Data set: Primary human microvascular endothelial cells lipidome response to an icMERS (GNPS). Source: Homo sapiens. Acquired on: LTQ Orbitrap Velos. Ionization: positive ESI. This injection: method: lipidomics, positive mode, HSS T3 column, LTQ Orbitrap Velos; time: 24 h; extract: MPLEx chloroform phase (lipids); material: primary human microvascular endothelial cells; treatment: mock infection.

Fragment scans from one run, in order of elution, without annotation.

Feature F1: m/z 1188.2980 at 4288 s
580.7607 91
581.6146 18
594.7532 2
608.7841 100
609.6218 22

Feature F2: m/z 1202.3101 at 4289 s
594.8020 97
595.6828 13
608.8179 100
609.6517 13

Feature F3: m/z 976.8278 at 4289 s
339.2969 4
601.5696 4
603.5865 9
625.5271 4
627.5824 17
629.6113 19
631.6018 2
649.5571 3
651.5941 14
653.6063 11
655.6144 5
677.5743 28
679.5833 4
703.6448 3
705.6225 3
941.8420 6
959.8498 100

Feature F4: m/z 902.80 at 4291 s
576.5431 2
577.5506 2
601.5982 27
602.5966 87
603.5542 100
604.5467 41
605.5443 38
630.5782 2
631.6078 3
866.9946 2
867.8367 11
884.8294 12
885.8245 88

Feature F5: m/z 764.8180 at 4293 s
579.5685 5
685.7072 3
688.7457 4
689.7269 14
709.4118 3
711.8531 20
728.6947 2
729.8264 65
746.8422 39
747.8186 100

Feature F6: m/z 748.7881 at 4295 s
674.8808 3
695.7865 13
713.7866 100
730.7542 8
731.7885 26

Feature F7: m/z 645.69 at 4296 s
165.2084 11
337.3164 11
393.4541 14
407.4173 12
421.4787 13
435.5308 16
449.4739 13
463.4839 12
477.4869 19
491.5857 11
505.5514 18
519.5513 16
533.6567 10
547.6636 14
561.5990 13
575.5978 11
589.6287 18
627.6733 100

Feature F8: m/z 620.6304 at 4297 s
326.4059 22
354.4209 100
355.0862 2
364.4315 24
382.4035 67
383.0906 2
602.7001 2

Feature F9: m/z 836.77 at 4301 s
509.5309 7
523.5590 9
535.5880 8
537.5646 89
549.5704 30
551.5944 30
563.6214 100
565.5703 48
577.5929 61
579.6408 2
591.6412 24
819.8237 16

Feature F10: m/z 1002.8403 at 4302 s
313.2483 2
339.2974 4
625.5750 2
627.6133 5
629.6229 4
649.5836 3
651.6047 15
653.6113 30
655.6166 22
657.7281 4
677.6224 3
679.6161 5
681.6475 7
701.6418 4
703.6166 28
705.6699 2
967.8990 6
985.9382 100

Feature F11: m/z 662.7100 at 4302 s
284.2944 9
312.3254 1
326.3413 2
340.3567 42
356.3877 3
645.6906 2
662.7167 100

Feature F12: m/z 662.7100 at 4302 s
284.3003 15
312.3675 2
326.4021 5
338.4150 2
340.3896 100
341.3813 2
627.7101 2
644.7722 11
645.7313 17

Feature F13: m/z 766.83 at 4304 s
625.5775 3
711.7200 6
713.8788 2
730.8395 14
731.8714 21
748.0432 7
748.9160 100
749.8844 9

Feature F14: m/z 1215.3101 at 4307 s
588.4877 3
606.6398 90
607.7302 82
608.7107 100
609.6979 66
631.6626 3
638.6613 6
1083.0175 5
1158.1447 3
1167.9299 2
1197.1587 4
1197.9318 2

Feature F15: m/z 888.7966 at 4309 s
561.5206 5
563.4993 5
575.5230 16
577.5538 7
589.5396 100
590.1766 2
591.5325 12
601.5841 9
603.5422 50
615.5418 10
617.5398 19
629.6390 3
631.5934 2
853.7614 4
871.7610 39

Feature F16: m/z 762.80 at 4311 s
155.1178 3
184.0730 100
185.0767 9
186.0776 3
649.7105 3
744.7947 6

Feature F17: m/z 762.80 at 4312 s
184.0565 8
269.2180 4
283.2821 5
297.2546 5
311.3716 4
325.2639 5
353.3372 4
367.2986 4
395.3652 6
423.4537 5
465.4379 4
577.5378 7
649.8141 4
709.8762 6
727.8303 43
744.2054 7
745.0660 34
745.8087 100

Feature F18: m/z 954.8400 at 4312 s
602.5895 3
603.5885 13
604.5988 25
605.5997 20
607.6232 3
627.6439 2
628.6431 2
653.6470 11
654.6465 32
655.6361 30
657.6782 2
918.9770 2
919.9340 6
936.3142 9
937.1121 38
937.9146 100

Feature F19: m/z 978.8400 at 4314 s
603.5739 7
608.7369 11
609.7195 11
627.6270 5
629.6173 19
630.5980 3
631.6119 10
632.6013 7
633.6194 9
651.5734 8
653.5612 13
655.6116 6
657.6077 3
679.6032 29
681.6033 4
707.6189 3
943.8413 7
961.8676 100

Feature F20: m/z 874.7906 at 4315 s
271.2549 2
289.2388 5
313.2683 3
547.5211 3
549.5280 3
551.5361 100
573.5336 14
575.5525 52
577.5311 41
579.5672 5
601.5543 49
603.5637 20
605.5745 37
629.5978 5
689.6526 2
839.7799 12
857.2107 17
857.8671 41

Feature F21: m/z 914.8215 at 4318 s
563.5626 6
575.5744 3
577.5641 20
587.5389 4
589.5694 14
591.5820 14
601.5793 21
603.5881 25
613.6838 5
615.5734 66
617.5815 18
627.6226 7
629.6074 14
641.5858 19
643.6090 7
655.6266 3
879.8726 16
897.8142 100

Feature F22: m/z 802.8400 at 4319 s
184.0195 2
746.8068 7
766.8214 2
767.8323 12
784.0721 5
784.9962 32
785.8466 100

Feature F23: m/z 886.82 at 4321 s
184.0754 8
530.7535 5
575.5600 4
576.7258 4
601.6168 5
602.6807 5
603.6471 41
604.6611 74
632.7260 4
812.8690 4
827.0893 4
841.0604 12
851.0107 7
851.9935 3
855.0637 4
867.9374 4
869.0216 100
870.0987 17

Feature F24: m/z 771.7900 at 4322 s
351.3196 5
365.3373 5
379.3555 6
393.3602 5
407.4236 5
421.4034 4
435.4771 5
463.5373 5
519.5722 5
561.6198 4
630.6736 4
645.7020 5
687.8446 5
713.8648 7
715.8046 6
735.8911 11
753.0622 9
753.9152 100

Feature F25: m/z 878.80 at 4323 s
549.5807 2
550.6053 6
551.6021 5
576.6859 2
577.7040 30
578.6812 100
579.5969 96
580.3355 2
603.6360 8
604.6743 35
605.6449 43
606.6535 6
607.6688 6
632.7095 3
633.6678 4
861.2169 4
861.9354 26

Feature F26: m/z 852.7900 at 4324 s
523.5124 4
524.5133 6
525.5165 5
549.5340 2
550.5460 6
551.5827 24
552.5831 50
553.5347 49
577.6047 21
578.5970 82
579.5239 100
580.5038 3
581.5234 3
605.6127 2
606.5754 9
607.5777 14
835.7353 16

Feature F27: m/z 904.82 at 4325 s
576.5386 3
577.5190 3
603.6491 30
604.6277 98
605.5208 100
631.6008 3
632.5931 5
633.5871 5
887.0743 6
887.8669 30

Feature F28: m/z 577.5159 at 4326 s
93.0695 4
95.0851 39
97.1008 17
107.0853 4
109.1009 29
111.1165 9
121.1009 15
123.1166 14
135.1167 16
137.1324 8
149.1323 9
151.1479 5
163.1478 4
165.1636 5
239.2368 12
247.2417 9
265.2521 19
577.5179 100

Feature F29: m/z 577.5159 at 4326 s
121.1489 3
123.1325 5
135.0987 11
137.1542 6
149.1524 7
151.1601 9
163.1714 5
165.1990 7
237.1949 3
239.2343 46
247.2740 23
265.2842 100
293.2842 6
313.3313 25
321.3180 19
503.5701 12
521.6678 3
559.6669 5

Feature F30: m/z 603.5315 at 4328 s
93.0695 8
95.0851 40
97.1007 22
107.0852 9
109.1009 29
111.1165 12
121.1009 28
123.1166 13
135.1167 33
137.1323 6
149.1323 18
153.1271 4
163.1479 7
165.1635 6
247.2417 17
265.2521 34
266.2558 4
603.5336 100

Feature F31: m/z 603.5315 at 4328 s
135.1273 10
137.1467 2
149.1316 7
151.1190 4
163.1569 4
165.1649 4
177.1681 3
237.2184 3
247.2542 23
265.2740 100
293.3175 4
321.3161 20
323.3469 3
339.3310 29
511.5530 3
529.5497 18
547.5571 5
585.6720 6

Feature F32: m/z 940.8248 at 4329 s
589.6220 7
591.6542 17
603.6293 25
615.7542 3
617.6537 9
627.6348 10
639.6669 15
641.6701 46
643.6714 3
647.7233 8
649.7390 2
653.6675 6
655.6898 5
667.6848 6
669.6813 2
905.9175 11
922.1849 3
923.9249 100

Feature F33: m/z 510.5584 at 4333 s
254.2838 2
272.2945 100
282.3151 8
300.3257 4
338.3778 24
340.3934 14
356.3884 34
454.4980 4
510.5595 24

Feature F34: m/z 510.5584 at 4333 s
272.3156 100
282.2861 6
300.3139 4
338.3810 26
339.3828 7
340.3954 16
356.4145 30
454.4800 6
466.5554 3

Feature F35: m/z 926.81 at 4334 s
269.2202 3
287.2490 9
313.2882 3
339.2853 2
341.4044 4
577.5806 24
579.5626 60
603.6436 10
605.5928 100
607.6012 4
625.5737 31
627.5786 31
629.6292 3
653.5989 11
891.9274 6
908.0391 3
909.2307 10
909.8958 74

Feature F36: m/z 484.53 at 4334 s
255.2450 2
328.3559 12
329.3596 53
330.3629 58
339.3814 9
340.3845 10
348.0292 2
352.0296 2
356.3883 17
357.3908 78
358.3942 100
451.2674 3

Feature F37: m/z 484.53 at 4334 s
330.4074 100
356.4356 11
358.4424 56

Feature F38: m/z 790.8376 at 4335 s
605.5690 18
716.8679 3
737.8342 14
755.1684 6
755.8551 100
772.0372 2
772.9567 10
773.8365 27

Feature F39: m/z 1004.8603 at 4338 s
625.5986 4
629.6343 6
631.6164 4
651.6302 4
653.6325 16
655.6686 24
657.6911 18
659.6780 4
677.6210 4
681.6276 7
683.6856 16
685.7051 4
703.6526 18
705.6664 13
731.6965 4
969.9457 8
987.3487 4
987.9556 100

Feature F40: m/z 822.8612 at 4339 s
184.0693 13
523.5258 67
535.2661 14
537.5871 12
549.5319 85
551.5442 85
563.5457 16
577.6411 69
650.7245 18
715.9067 22
739.8358 32
751.8920 12
757.8665 42
769.8806 40
771.8993 14
787.9150 44
804.8511 100
805.9120 37

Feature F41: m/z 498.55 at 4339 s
283.3166 2
300.3251 30
301.3285 100
302.3318 66
311.3510 3
312.3538 4
328.3581 3
329.3596 11
330.3622 10
338.3756 4
339.3807 14
340.3839 18
410.4616 5
498.5471 8

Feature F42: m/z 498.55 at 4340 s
301.3697 100
302.3510 71
329.3694 4
330.4015 4
338.4096 3
340.4229 3

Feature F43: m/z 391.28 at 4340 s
71.1004 14
113.0968 30
148.9911 100
167.0319 21
261.0745 15
279.1781 84

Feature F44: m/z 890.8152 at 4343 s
563.5270 14
577.5461 44
589.6512 8
591.5649 100
603.5876 25
605.5746 13
617.5903 28
619.5938 6
631.5970 8
873.7979 23

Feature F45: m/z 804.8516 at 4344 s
184.0060 5
283.3023 5
297.2679 4
311.3190 5
325.3537 6
339.3532 5
353.3448 6
367.3475 6
381.3961 5
395.3717 4
423.3815 5
619.5759 5
751.9249 6
769.0167 5
769.9304 44
785.8972 10
787.0990 50
787.9166 100

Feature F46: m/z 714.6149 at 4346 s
369.3556 100
696.9670 6
697.7413 21

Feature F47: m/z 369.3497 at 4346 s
95.0850 5
109.1008 6
123.1165 3
135.1165 10
147.1165 14
149.1320 6
161.1320 12
175.1477 6
189.1634 4
203.1789 4
215.1791 5
229.1943 3
233.2258 4
243.2099 6
257.2256 4
259.2415 5
287.2725 4
369.3508 100

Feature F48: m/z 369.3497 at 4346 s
135.1414 45
147.1450 43
149.1677 29
161.1623 58
175.1867 31
189.1938 42
203.2009 46
215.2278 32
219.2340 25
229.2184 27
233.2523 59
243.2739 100
247.2404 26
257.2559 50
259.2382 55
273.2842 33
287.2643 54
313.3559 18

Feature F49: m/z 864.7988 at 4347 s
509.5140 3
537.5314 13
549.5423 3
551.5640 27
563.5853 36
565.5836 96
577.5833 72
579.6057 18
591.6131 100
593.6351 11
605.6002 25
619.6384 8
847.1582 3
847.8964 15

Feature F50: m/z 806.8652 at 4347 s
207.2470 2
535.5562 4
608.7852 3
731.0002 3
731.9888 8
743.7745 3
751.7607 2
753.9262 22
771.9124 81
787.8753 5
789.0420 30
789.9394 100

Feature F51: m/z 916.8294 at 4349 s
577.6016 4
589.6301 15
591.6486 7
603.6513 57
615.7557 4
617.6411 100
619.6519 3
629.6577 4
631.6792 16
643.6859 6
645.6945 5
881.9206 3
899.9174 35

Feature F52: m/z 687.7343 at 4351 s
165.1421 9
393.4359 9
421.4742 11
435.4798 11
449.4820 12
463.4925 11
477.5129 12
491.5343 11
519.5681 12
533.5963 13
547.5783 13
561.6140 12
575.6938 11
589.6515 15
603.7064 15
617.7816 14
631.7135 14
669.7936 100

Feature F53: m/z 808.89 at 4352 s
753.8036 7
755.9904 2
772.9478 13
773.9190 17
790.9152 100
791.8941 7

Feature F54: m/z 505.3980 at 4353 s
123.0190 6
137.1111 9
139.0135 10
193.2074 7
291.3396 14
296.3118 8
337.3026 7
341.2408 7
379.2864 17
393.2968 12
407.3367 6
421.3324 9
446.8154 9
447.5004 14
449.4700 12
470.2614 12
487.5003 100
497.4806 7

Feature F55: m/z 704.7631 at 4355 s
184.1318 4
255.3179 2
284.3201 51
312.3709 5
340.3970 60
380.4485 38
436.4972 3
563.7259 2
606.8160 2
648.8693 2
668.8723 4
669.8369 11
674.0159 2
685.7573 3
686.8536 56
687.8348 100
689.9081 2

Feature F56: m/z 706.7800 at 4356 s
184.1082 4
284.2758 3
285.3363 2
300.3729 4
341.3878 3
342.3739 3
356.4298 12
370.4270 3
687.8567 3
688.9888 27
689.8352 100

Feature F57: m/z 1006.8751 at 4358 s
603.6048 11
627.5776 3
629.6163 3
631.6404 7
651.5993 6
653.6440 4
655.6514 7
657.6770 9
659.6860 11
661.6674 4
679.6222 9
681.6725 4
683.6916 4
707.6783 32
733.6979 3
971.9492 6
989.3134 6
989.9658 100

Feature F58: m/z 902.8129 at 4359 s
271.2707 3
289.2542 6
575.6326 5
577.6457 6
579.6296 85
601.6208 23
603.6140 100
605.5678 12
629.6125 19
631.6819 7
633.6696 3
867.9393 7
884.1051 3
885.2531 11
885.9780 41

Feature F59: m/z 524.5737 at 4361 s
268.2996 4
272.2946 4
282.3151 100
286.3098 5
296.3306 2
352.3934 6
394.4403 5
436.4869 17
524.5759 35

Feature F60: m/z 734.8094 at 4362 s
183.1954 2
184.0622 9
197.1758 2
356.4196 4
370.4336 3
536.6647 7
646.8990 5
650.8833 4
716.0599 13
717.0561 35
717.8776 100

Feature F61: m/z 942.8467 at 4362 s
91.0538 19
93.0695 44
95.0851 100
97.1008 36
105.0695 18
107.0852 33
109.1009 71
111.1166 19
119.0853 14
121.1009 63
123.1166 37
131.0853 14
133.1010 15
135.1167 51
137.1324 17
149.1323 22
605.5490 16
643.5649 17

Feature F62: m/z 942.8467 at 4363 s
591.5789 21
603.5952 4
605.6174 36
615.5958 11
617.6116 7
619.6028 8
629.6093 18
631.6458 6
641.5971 37
643.6118 40
645.6332 5
655.6208 8
657.6434 5
669.6562 12
907.8582 19
924.0800 4
925.2574 13
925.9260 100

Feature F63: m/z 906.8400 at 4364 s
550.5435 6
551.5648 5
577.6255 16
578.5970 38
579.5453 37
603.7608 9
604.7441 34
605.6985 64
606.6226 90
607.5101 100
631.7031 5
632.6832 22
633.6274 31
634.6365 5
635.6100 6
660.6829 6
661.6273 9
889.8635 34

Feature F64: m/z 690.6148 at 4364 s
109.1012 89
110.9680 63
219.9459 69
232.2764 69
299.7691 70
331.3634 68
356.3880 91
434.7283 76
690.6158 100

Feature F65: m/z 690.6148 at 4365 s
354.3264 4
356.3936 4
369.3376 100
422.4819 2
536.6656 2
646.6777 3
659.8924 3
661.8817 4
662.8058 4
672.7653 24
673.7489 30

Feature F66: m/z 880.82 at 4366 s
524.4996 4
525.5554 3
551.5453 13
552.5627 14
553.5363 12
577.6049 23
578.6514 79
579.5964 97
580.5540 76
581.5488 76
605.6790 20
606.6266 70
607.5727 100
634.6349 6
635.6348 8
862.0604 3
863.0526 6
863.8743 20

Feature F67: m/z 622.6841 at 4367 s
282.3149 2
296.3306 16
297.3338 2
300.3255 4
310.3463 16
311.3497 2
314.3412 2
324.3619 6
338.3776 8
352.3933 17
353.3965 3
356.3881 4
366.4087 15
367.4120 3
370.4036 2
604.6744 19
605.6783 7
622.6848 100

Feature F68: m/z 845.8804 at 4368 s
184.0823 6
536.5529 4
537.7125 12
561.6759 4
577.5945 4
660.7077 7
687.8752 3
702.8750 3
757.8088 3
769.8746 3
785.7824 7
789.8894 8
792.9498 3
809.8983 19
810.8987 23
813.9229 5
827.8673 90
828.9052 100

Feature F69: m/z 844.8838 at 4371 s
184.1012 2
536.6641 14
576.7598 3
659.7081 11
701.9363 6
702.9559 3
759.6964 2
784.9451 2
787.0629 4
789.0063 18
792.0260 5
798.9503 3
808.9474 6
810.0292 21
813.1077 3
817.1676 4
826.9729 60
827.9602 100

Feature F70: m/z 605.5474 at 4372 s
135.1238 12
151.1619 11
165.2017 9
239.2540 12
247.2545 29
265.2856 100
266.2731 21
267.2546 31
293.3154 39
294.3411 16
321.3554 25
341.3622 31
349.3735 11
350.4250 22
351.4057 12
531.6176 18
586.7021 12
587.7443 17

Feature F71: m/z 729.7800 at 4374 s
463.4823 7
491.5596 7
505.6032 6
519.5401 6
547.6595 6
561.6549 6
575.6497 6
589.7636 6
603.7996 8
617.8119 6
631.8626 7
645.5764 7
659.7048 6
671.7544 17
673.7399 7
687.8163 6
702.8077 8
711.7889 100

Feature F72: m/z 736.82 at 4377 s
184.1364 3
356.4265 15
372.4529 7
414.5034 2
582.6778 3
680.8043 15
701.7797 2
718.2721 9
719.1893 28
719.8943 100

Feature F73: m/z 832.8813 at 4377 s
124.9996 3
184.0730 100
239.2362 5
267.2675 9
295.2994 2
323.3294 3
548.5735 5
814.8702 3

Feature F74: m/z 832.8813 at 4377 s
184.0304 11
508.5794 4
548.6785 9
550.6440 2
566.6416 5
576.6904 3
594.7678 3
758.9323 5
779.9782 13
796.9960 5
797.9636 100
814.9952 25
815.9888 22
